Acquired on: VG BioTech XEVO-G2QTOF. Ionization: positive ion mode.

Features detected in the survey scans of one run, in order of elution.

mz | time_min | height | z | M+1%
452.251 | 6.62 | 3.9e2 | - | -
470.264 | 6.62 | 2.4e2 | - | -
295.210 | 6.62 | 1.4e2 | - | -
534.349 | 6.62 | 1.4e2 | - | -
735.343 | 6.62 | 1.4e2 | - | -
183.137 | 6.62 | 1.3e2 | - | -
527.193 | 6.62 | 3.4e2 | - | -
433.231 | 6.62 | 2.5e2 | - | -
235.167 | 6.62 | 1.8e2 | - | -
171.139 | 6.62 | 1.8e2 | - | -
285.220 | 6.62 | 1.6e2 | - | -
583.216 | 6.62 | 1.3e2 | - | -
507.215 | 6.63 | 4.8e2 | - | -
285.184 | 6.63 | 2.1e2 | - | -
158.002 | 6.63 | 1.5e2 | - | -
112.018 | 6.63 | 5.9e2 | - | -
186.955 | 6.63 | 2.8e2 | - | -
527.186 | 6.63 | 2.6e2 | - | -
588.335 | 6.63 | 2.0e2 | - | -
434.234 | 6.63 | 1.5e2 | - | -
466.228 | 6.63 | 1.4e2 | - | -
293.191 | 6.63 | 3.6e2 | - | -
128.949 | 6.63 | 1.2e2 | - | -
285.180 | 6.63 | 1.2e2 | - | -
514.322 | 6.64 | 2.8e2 | - | -
171.101 | 6.64 | 2.3e2 | - | -
467.251 | 6.64 | 1.4e2 | - | -
513.194 | 6.64 | 1.4e2 | - | -
407.259 | 6.64 | 1.3e2 | - | -
171.145 | 6.64 | 1.2e2 | - | -
533.218 | 6.64 | 5.7e2 | 1 | 39
109.101 | 6.64 | 1.6e2 | - | -
467.231 | 6.64 | 1.5e2 | - | -
486.288 | 6.64 | 4.0e2 | - | -
139.989 | 6.64 | 1.6e2 | - | -
507.194 | 6.64 | 1.5e2 | - | -
514.299 | 6.64 | 1.5e2 | - | -
284.167 | 6.64 | 1.4e2 | - | -
551.232 | 6.65 | 7.2e2 | - | -
269.234 | 6.65 | 4.3e2 | - | -
470.270 | 6.65 | 2.1e2 | - | -
90.504 | 6.65 | 1.9e2 | - | -
235.205 | 6.68 | 6.3e2 | - | -
161.132 | 6.68 | 4.0e2 | - | -
121.100 | 6.68 | 3.9e2 | - | -
175.149 | 6.68 | 3.1e2 | - | -
173.133 | 6.68 | 2.1e2 | - | -
301.213 | 6.68 | 2.0e2 | - | -
215.181 | 6.68 | 1.3e2 | - | -
691.381 | 6.69 | 6.9e2 | - | -
487.279 | 6.69 | 5.2e2 | - | -
532.338 | 6.69 | 2.5e2 | - | -
119.085 | 6.69 | 2.2e2 | - | -
109.027 | 6.69 | 1.8e2 | - | -
305.248 | 6.69 | 1.7e2 | - | -
149.132 | 6.69 | 1.5e2 | - | -
199.148 | 6.69 | 1.5e2 | - | -
623.247 | 6.69 | 1.4e2 | - | -
671.347 | 6.71 | 6.9e2 | - | -
483.310 | 6.71 | 6.5e2 | - | -
406.291 | 6.71 | 6.5e2 | - | -
127.039 | 6.71 | 3.6e2 | - | -
125.097 | 6.71 | 3.3e2 | - | -
147.117 | 6.71 | 2.5e2 | - | -
426.284 | 6.71 | 1.8e2 | - | -
159.115 | 6.71 | 1.6e2 | - | -
231.049 | 6.74 | 4.1e2 | - | -
403.154 | 6.74 | 3.5e2 | - | -
203.181 | 6.76 | 4.0e2 | - | -
295.205 | 6.76 | 1.5e2 | - | -
486.258 | 6.78 | 3.4e2 | - | -
436.259 | 6.78 | 2.2e2 | - | -
541.212 | 6.78 | 1.9e2 | - | -
145.051 | 6.78 | 1.6e2 | - | -
485.253 | 6.82 | 5.9e2 | - | -
502.278 | 6.82 | 5.9e2 | - | -
417.246 | 6.82 | 4.4e2 | - | -
249.164 | 6.82 | 1.8e2 | - | -
293.186 | 6.83 | 1.5e2 | - | -
455.282 | 6.85 | 6.9e2 | 1 | 30
506.308 | 6.85 | 2.5e2 | - | -
171.147 | 6.85 | 1.9e2 | - | -
997.528 | 6.85 | 1.7e2 | - | -
408.304 | 6.85 | 1.5e2 | - | -
1014.485 | 6.86 | 3.7e2 | 1 | 28
957.523 | 6.86 | 3.2e2 | - | -
305.119 | 6.86 | 2.0e2 | - | -
527.208 | 6.86 | 1.9e2 | - | -
957.558 | 6.86 | 1.6e2 | - | -
443.313 | 6.86 | 1.5e2 | - | -
271.243 | 6.86 | 1.2e2 | - | -
266.631 | 6.89 | 6.0e2 | 2 | 52
530.316 | 6.89 | 5.7e2 | 1 | 49
518.310 | 6.89 | 4.5e2 | - | -
107.085 | 6.89 | 4.2e2 | - | -
284.605 | 6.89 | 4.1e2 | - | -
749.878 | 6.89 | 3.8e2 | - | -
247.144 | 6.89 | 3.5e2 | - | -
397.214 | 6.89 | 3.4e2 | - | -
990.553 | 6.89 | 2.2e2 | - | -
